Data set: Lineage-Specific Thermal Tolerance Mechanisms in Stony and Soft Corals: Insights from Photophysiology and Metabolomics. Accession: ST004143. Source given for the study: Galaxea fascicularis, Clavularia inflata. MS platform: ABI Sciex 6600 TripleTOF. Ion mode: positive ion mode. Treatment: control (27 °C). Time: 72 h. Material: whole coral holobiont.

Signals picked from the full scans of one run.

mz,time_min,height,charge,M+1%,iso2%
760.533,1.49,3.7e6,1,46,-
122.097,1.49,2.5e6,-,-,-
738.550,1.49,2.1e6,1,48,-
930.556,1.49,1.9e6,1,50,-
329.248,1.49,1.3e6,-,-,-
732.541,1.49,1.3e6,-,-,-
403.284,1.50,1.3e7,1,29,-
582.364,1.50,4.7e6,1,40,-
587.319,1.50,3.5e6,-,-,-
140.107,1.50,2.7e6,-,-,-
953.521,1.50,2.4e6,-,-,-
213.113,1.50,1.8e6,-,-,-
177.090,1.50,1.3e6,-,-,-
293.226,1.50,1.2e6,-,-,-
417.298,1.50,1.2e6,-,-,-
375.214,1.51,6.1e6,1,26,-
111.067,1.51,5.6e6,-,-,-
311.237,1.51,3.3e6,-,-,-
85.040,1.51,3.2e6,-,-,-
384.274,1.51,2.4e6,-,-,-
344.228,1.51,1.6e6,-,-,-
149.096,1.51,1.3e6,-,-,-
178.098,1.51,1.2e6,-,-,-
195.102,1.51,1.2e6,-,-,-
737.335,1.51,1.2e6,-,-,-
588.414,1.52,6.0e6,2,61,-
370.259,1.52,5.2e6,-,-,-
135.067,1.52,2.8e6,-,-,-
479.333,1.52,2.0e6,-,-,-
519.356,1.52,1.9e6,-,-,-
140.093,1.52,1.9e6,-,-,-
385.274,1.52,1.6e6,-,-,-
928.541,1.52,1.6e6,-,-,-
956.574,1.52,1.5e6,1,71,-
155.010,1.52,1.5e6,-,-,-
527.322,1.52,1.5e6,-,-,-
813.298,1.52,1.4e6,-,-,-
194.154,1.52,1.2e6,-,-,-
291.195,1.52,1.1e6,-,-,-
542.366,1.52,1.1e6,-,-,-
295.092,1.52,1.1e6,-,-,-
98.071,1.53,1.0e7,-,-,-
125.082,1.53,7.2e6,-,-,-
122.071,1.53,7.0e6,-,-,-
175.098,1.53,3.3e6,-,-,-
87.092,1.53,1.5e6,-,-,-
327.201,1.53,1.4e6,-,-,-
505.340,1.55,1.5e7,1,27,-
110.071,1.55,1.0e7,-,-,-
406.353,1.55,4.0e6,-,-,-
377.269,1.55,4.0e6,-,-,-
635.467,1.55,3.0e6,-,-,-
96.956,1.55,2.7e6,-,-,-
980.542,1.55,1.8e6,-,-,-
263.236,1.55,1.7e6,-,-,-
403.161,1.55,1.6e6,-,-,-
333.326,1.55,1.5e6,-,-,-
610.456,1.55,1.1e6,-,-,-
478.329,1.56,6.9e6,-,-,-
359.258,1.56,2.1e6,-,-,-
114.091,1.56,1.9e6,-,-,-
556.349,1.56,1.4e6,-,-,-
154.061,1.56,1.3e6,-,-,-
423.287,1.56,1.3e6,-,-,-
99.055,1.57,1.4e7,-,-,-
262.238,1.57,5.1e6,-,-,-
88.625,1.57,4.0e6,-,-,-
114.066,1.57,2.6e6,-,-,-
910.713,1.57,2.5e6,1,61,-
337.274,1.57,1.9e6,-,-,-
169.101,1.57,1.5e6,-,-,-
284.124,1.57,1.2e6,-,-,-
361.274,1.57,1.1e6,-,-,-
609.452,1.58,2.4e6,-,-,-
123.067,1.58,1.9e6,-,-,-
97.068,1.58,1.4e6,-,-,-
475.326,1.58,1.4e6,-,-,-
611.466,1.58,1.3e6,-,-,-
759.482,1.58,1.3e6,-,-,-
157.101,1.58,1.2e6,-,-,-
239.237,1.58,1.1e6,-,-,-
633.451,1.59,2.4e6,1,47,-
777.492,1.59,1.8e6,-,-,-
775.478,1.59,1.7e6,-,-,-
313.274,1.60,1.3e7,1,21,-
134.071,1.60,3.9e6,-,-,-
331.284,1.60,3.2e6,-,-,-
159.117,1.60,3.2e6,-,-,-
161.082,1.60,3.0e6,-,-,-
119.086,1.60,2.3e6,-,-,-
335.258,1.60,2.1e6,-,-,-
166.098,1.60,1.9e6,-,-,-
496.299,1.60,1.7e6,-,-,-
176.034,1.60,1.7e6,-,-,-
109.101,1.60,1.4e6,-,-,-
121.101,1.60,1.2e6,-,-,-
197.132,1.60,1.1e6,-,-,-
229.195,1.61,5.4e6,1,19,-
353.270,1.61,4.8e6,1,25,-
515.319,1.61,3.7e6,-,-,-
95.086,1.61,2.4e6,-,-,-
510.364,1.61,1.9e6,-,-,-
81.070,1.61,1.9e6,-,-,-
133.101,1.61,1.9e6,-,-,-
98.097,1.61,1.5e6,-,-,-
135.117,1.61,1.3e6,-,-,-
757.467,1.61,1.3e6,-,-,-
611.430,1.61,1.2e6,-,-,-
333.242,1.62,1.3e7,1,25,-
331.227,1.62,9.7e6,1,24,-
215.179,1.62,9.3e6,1,20,-
91.054,1.62,4.7e6,-,-,-
105.070,1.62,3.7e6,-,-,-
73.076,1.62,3.1e6,-,-,-
213.164,1.62,2.7e6,-,-,-
183.117,1.62,1.5e6,-,-,-
636.470,1.62,1.5e6,-,-,-
272.059,1.62,1.3e6,-,-,-
689.255,1.62,1.1e6,-,-,-
147.117,1.62,1.1e6,-,-,-
530.333,1.63,1.5e7,1,31,9
275.201,1.63,1.4e7,1,22,-
493.280,1.63,1.4e7,1,34,-
535.288,1.63,1.2e7,1,37,8
239.179,1.63,9.3e6,1,21,-
241.195,1.63,9.3e6,1,23,-
495.296,1.63,6.7e6,-,-,-
175.148,1.63,4.2e6,-,-,-
173.132,1.63,4.0e6,-,-,-
171.117,1.63,2.8e6,-,-,-
976.591,1.63,2.7e6,-,-,-
131.086,1.63,2.5e6,-,-,-
551.262,1.63,2.4e6,-,-,-
145.101,1.63,2.0e6,-,-,-
121.076,1.63,1.9e6,-,-,-
187.148,1.63,1.8e6,-,-,-
185.133,1.63,1.8e6,-,-,-
189.127,1.63,1.5e6,-,-,-
544.348,1.63,1.5e6,-,-,-
187.112,1.63,1.4e6,-,-,-
555.328,1.63,1.3e6,-,-,-
513.305,1.63,1.2e6,-,-,-
554.333,1.63,1.2e6,-,-,-
129.070,1.63,1.1e6,-,-,-
402.159,1.64,7.0e6,-,-,-
277.216,1.64,5.7e6,-,-,-
549.247,1.64,4.6e6,1,35,-
610.427,1.64,4.0e6,2,76,-
161.133,1.64,2.7e6,-,-,-
261.221,1.64,2.5e6,-,-,-
542.332,1.64,2.2e6,-,-,-
163.148,1.64,1.8e6,-,-,-
235.206,1.64,1.5e6,-,-,-
117.070,1.64,1.5e6,-,-,-
825.656,1.64,1.5e6,-,-,-
574.432,1.66,9.2e6,1,37,-
84.056,1.66,7.4e6,-,-,-
752.559,1.66,5.5e6,-,-,-
284.295,1.66,5.0e6,-,-,-
596.414,1.66,4.3e6,1,40,-
143.118,1.66,2.6e6,-,-,-
388.254,1.66,1.9e6,-,-,-
85.051,1.66,1.9e6,-,-,-
88.737,1.66,1.4e6,-,-,-
751.478,1.66,1.3e6,-,-,-
754.569,1.66,1.3e6,-,-,-
182.092,1.66,1.2e6,-,-,-
511.289,1.66,1.2e6,-,-,-
272.113,1.66,1.1e6,-,-,-
153.114,1.66,1.1e6,-,-,-
673.234,1.66,1.1e6,-,-,-
265.119,1.66,1.1e6,-,-,-
96.056,1.67,7.8e6,-,-,-
163.098,1.67,3.7e6,-,-,-
828.271,1.67,1.9e6,-,-,-
430.190,1.67,1.3e6,-,-,-
309.242,1.67,1.3e6,-,-,-
217.195,1.67,1.3e6,-,-,-
797.722,1.67,1.1e6,-,-,-
111.092,1.68,4.0e6,-,-,-
88.956,1.68,3.6e6,-,-,-
847.589,1.68,2.5e6,1,51,-
199.098,1.68,1.8e6,-,-,-
140.082,1.68,1.2e6,-,-,-
88.625,1.69,5.9e6,-,-,-
560.416,1.69,5.0e6,1,27,-
101.071,1.69,4.2e6,-,-,-
162.103,1.69,3.5e6,-,-,-
285.242,1.69,3.1e6,-,-,-
737.335,1.69,1.3e6,-,-,-
146.071,1.69,1.1e6,-,-,-
797.528,1.69,1.1e6,-,-,-
150.066,1.69,1.1e6,-,-,-
349.274,1.70,1.1e7,1,27,-
325.237,1.70,3.3e6,-,-,-
331.263,1.70,2.8e6,-,-,-
582.398,1.70,2.3e6,-,-,-
233.190,1.70,1.6e6,-,-,-
110.097,1.70,1.1e6,-,-,-
796.718,1.71,1.9e6,-,-,-
130.061,1.71,1.1e6,-,-,-
89.071,1.71,1.1e6,-,-,-
125.090,1.71,1.1e6,-,-,-
846.585,1.72,4.4e6,-,-,-
148.087,1.72,3.4e6,-,-,-
336.239,1.72,3.2e6,-,-,-
584.354,1.72,2.4e6,-,-,-
450.379,1.72,1.5e6,-,-,-
110.060,1.72,1.3e6,-,-,-
251.103,1.72,1.1e6,-,-,-
363.251,1.73,6.8e6,1,24,-
89.068,1.73,3.5e6,-,-,-
150.103,1.74,2.0e6,-,-,-
318.229,1.74,1.5e6,-,-,-
159.092,1.74,1.4e6,-,-,-
632.439,1.75,3.0e6,2,69,-
176.058,1.75,2.5e6,-,-,-
804.584,1.75,2.0e6,1,54,-
312.290,1.75,1.5e6,-,-,-
87.068,1.75,1.4e6,-,-,-
587.320,1.75,1.1e6,-,-,-
85.048,1.75,1.1e6,-,-,-
818.603,1.77,8.1e6,1,53,16
341.134,1.77,5.8e6,-,-,-
403.284,1.77,4.2e6,1,27,-
294.279,1.77,4.2e6,-,-,-
174.103,1.77,2.0e6,-,-,-
582.364,1.77,1.7e6,-,-,-
346.332,1.77,1.6e6,-,-,-
107.060,1.77,1.1e6,-,-,-
356.154,1.78,6.2e6,-,-,-
86.957,1.78,2.7e6,-,-,-
137.107,1.78,2.3e6,-,-,-
532.384,1.78,1.9e6,-,-,-
311.237,1.78,1.7e6,-,-,-
72.081,1.78,1.5e6,-,-,-
554.366,1.78,1.4e6,-,-,-
136.062,1.78,1.2e6,-,-,-
97.040,1.78,1.2e6,-,-,-
201.164,1.78,1.1e6,-,-,-
387.140,1.79,7.9e6,-,-,-
821.575,1.79,7.6e6,-,-,-
108.056,1.79,4.7e6,-,-,-
87.055,1.79,3.3e6,-,-,-
790.574,1.79,2.1e6,1,43,-
771.601,1.79,2.0e6,-,-,-
165.113,1.79,2.0e6,-,-,-
806.568,1.79,1.9e6,-,-,-
86.097,1.79,1.5e6,-,-,-
191.154,1.79,1.2e6,-,-,-
552.447,1.79,1.1e6,-,-,-
784.612,1.80,1.0e7,-,-,-
85.076,1.80,2.9e6,-,-,-
151.123,1.80,2.3e6,-,-,-
825.606,1.80,1.7e6,-,-,-
834.578,1.80,1.5e6,1,59,-
136.112,1.80,1.3e6,-,-,-
557.403,1.80,1.2e6,-,-,-
143.082,1.80,1.1e6,-,-,-
285.221,1.81,4.9e6,1,20,-
561.304,1.81,4.2e6,1,27,-
432.280,1.81,1.9e6,-,-,-
520.363,1.81,1.7e6,-,-,-
524.394,1.81,1.2e6,-,-,-
358.161,1.81,1.1e6,-,-,-
377.269,1.82,1.5e7,1,26,-
556.348,1.82,3.5e6,1,38,-
267.211,1.82,1.9e6,-,-,-
371.145,1.82,1.8e6,-,-,-
394.136,1.82,1.3e6,-,-,-
820.572,1.83,1.3e7,-,-,-
280.263,1.83,6.7e6,1,21,-
298.274,1.83,2.2e6,-,-,-
785.615,1.83,2.1e6,-,-,-
388.143,1.83,1.5e6,-,-,-
939.547,1.84,7.6e6,1,80,48
904.593,1.84,1.5e6,-,-,-
112.051,1.84,1.2e6,-,-,-
824.602,1.85,3.1e6,-,-,-
407.374,1.85,3.1e6,-,-,-
345.336,1.85,1.4e6,-,-,-
116.071,1.85,1.2e6,-,-,-
800.528,1.86,2.8e6,-,-,-
529.371,1.86,2.4e6,-,-,-
300.290,1.86,2.1e6,-,-,-
956.548,1.86,1.7e6,1,62,-
282.279,1.87,8.5e6,1,22,-
770.596,1.87,8.5e6,-,-,-
792.590,1.87,1.8e6,-,-,-
171.117,1.87,1.8e6,-,-,-
524.416,1.87,1.6e6,-,-,-
515.319,1.87,1.5e6,-,-,-
133.101,1.87,1.1e6,-,-,-
239.179,1.89,7.9e6,-,-,-
215.179,1.89,7.2e6,1,19,-
229.195,1.89,7.0e6,1,20,-
794.651,1.89,5.8e6,1,49,-
806.611,1.89,3.2e6,1,64,-
117.070,1.89,1.7e6,-,-,-
282.120,1.89,1.4e6,-,-,-
119.086,1.89,1.4e6,-,-,-
169.101,1.89,1.3e6,-,-,-
550.250,1.89,1.1e6,-,-,-
586.556,1.90,9.5e6,1,37,20
780.635,1.90,8.9e6,1,47,-
259.206,1.90,7.4e6,1,25,-
822.585,1.90,6.4e6,1,46,-
530.333,1.90,5.4e6,1,32,-
331.227,1.90,5.2e6,1,21,-
493.280,1.90,4.2e6,-,-,-
313.274,1.90,4.0e6,-,-,-
785.633,1.90,3.6e6,-,-,-
275.200,1.90,3.5e6,-,-,-
241.195,1.90,3.5e6,-,-,-
88.954,1.90,3.2e6,-,-,-
542.332,1.90,2.7e6,-,-,-
213.164,1.90,2.7e6,-,-,-
353.269,1.90,2.5e6,-,-,-
654.454,1.90,2.3e6,2,73,-
187.148,1.90,1.7e6,-,-,-
103.050,1.90,1.5e6,-,-,-
549.268,1.90,1.4e6,-,-,-
815.623,1.90,1.3e6,-,-,-
183.117,1.90,1.2e6,-,-,-
157.101,1.90,1.1e6,-,-,-
188.118,1.90,1.1e6,-,-,-
88.956,1.91,1.6e7,-,-,-
604.566,1.91,1.5e7,1,43,11
100.112,1.91,1.2e7,-,-,-
89.068,1.91,8.1e6,-,-,-
535.288,1.91,6.0e6,1,29,-
347.222,1.91,5.4e6,-,-,-
626.461,1.91,4.1e6,1,39,-
618.582,1.91,3.9e6,1,33,-
780.590,1.91,3.2e6,1,75,-
175.148,1.91,3.0e6,-,-,-
590.463,1.91,2.6e6,-,-,-
604.479,1.91,2.3e6,-,-,-
600.571,1.91,2.2e6,-,-,-
89.179,1.91,2.1e6,-,-,-
632.598,1.91,1.8e6,-,-,-
474.358,1.91,1.7e6,-,-,-
614.587,1.91,1.7e6,-,-,-
850.668,1.91,1.5e6,-,-,-
229.159,1.91,1.4e6,-,-,-
564.159,1.91,1.3e6,-,-,-
162.066,1.91,1.3e6,-,-,-
752.603,1.92,7.5e6,1,56,18
345.206,1.92,4.3e6,-,-,-
809.625,1.92,4.0e6,-,-,-
612.445,1.92,3.7e6,1,49,-
276.268,1.92,2.6e6,-,-,-
470.327,1.92,1.7e6,-,-,-
938.586,1.92,1.4e6,-,-,-
85.511,1.92,1.4e6,-,-,-
527.206,1.92,1.4e6,-,-,-
180.113,1.92,1.2e6,-,-,-
826.592,1.93,8.1e6,1,48,-
587.229,1.93,3.4e6,3,103,-
177.066,1.93,3.0e6,-,-,-
980.682,1.93,2.6e6,-,-,-
476.306,1.93,2.0e6,-,-,-
85.180,1.93,1.5e6,-,-,-
86.060,1.93,1.5e6,-,-,-
775.589,1.93,1.3e6,-,-,-
793.596,1.93,1.3e6,-,-,-
563.204,1.93,1.2e6,-,-,-
138.058,1.93,1.2e6,-,-,-
810.598,1.94,1.3e7,-,-,-
85.399,1.94,2.7e6,-,-,-
102.092,1.94,2.6e6,-,-,-
772.615,1.94,1.2e6,-,-,-
294.243,1.94,1.1e6,-,-,-
256.133,1.95,1.4e7,-,-,-
786.588,1.95,5.0e6,1,41,-
221.065,1.95,5.0e6,-,-,-
965.662,1.95,3.5e6,1,65,-
160.097,1.95,2.1e6,-,-,-
796.522,1.95,2.0e6,-,-,-
738.588,1.95,2.0e6,-,-,-
339.253,1.95,1.8e6,-,-,-
572.540,1.95,1.7e6,-,-,-
152.082,1.95,1.6e6,-,-,-
336.253,1.95,1.5e6,-,-,-
384.176,1.95,1.4e6,-,-,-
596.414,1.95,1.4e6,-,-,-
497.366,1.96,6.3e6,-,-,-
795.501,1.96,6.1e6,1,50,-
175.050,1.96,5.6e6,-,-,-
472.193,1.96,5.4e6,-,-,-
85.089,1.96,3.9e6,-,-,-
498.380,1.96,3.7e6,-,-,-
184.108,1.96,3.6e6,-,-,-
389.353,1.96,3.3e6,-,-,-
590.551,1.96,3.2e6,-,-,-
630.180,1.96,3.1e6,-,-,-
230.140,1.96,2.7e6,-,-,-
513.270,1.96,2.1e6,-,-,-
308.172,1.96,1.8e6,-,-,-
673.234,1.96,1.5e6,-,-,-
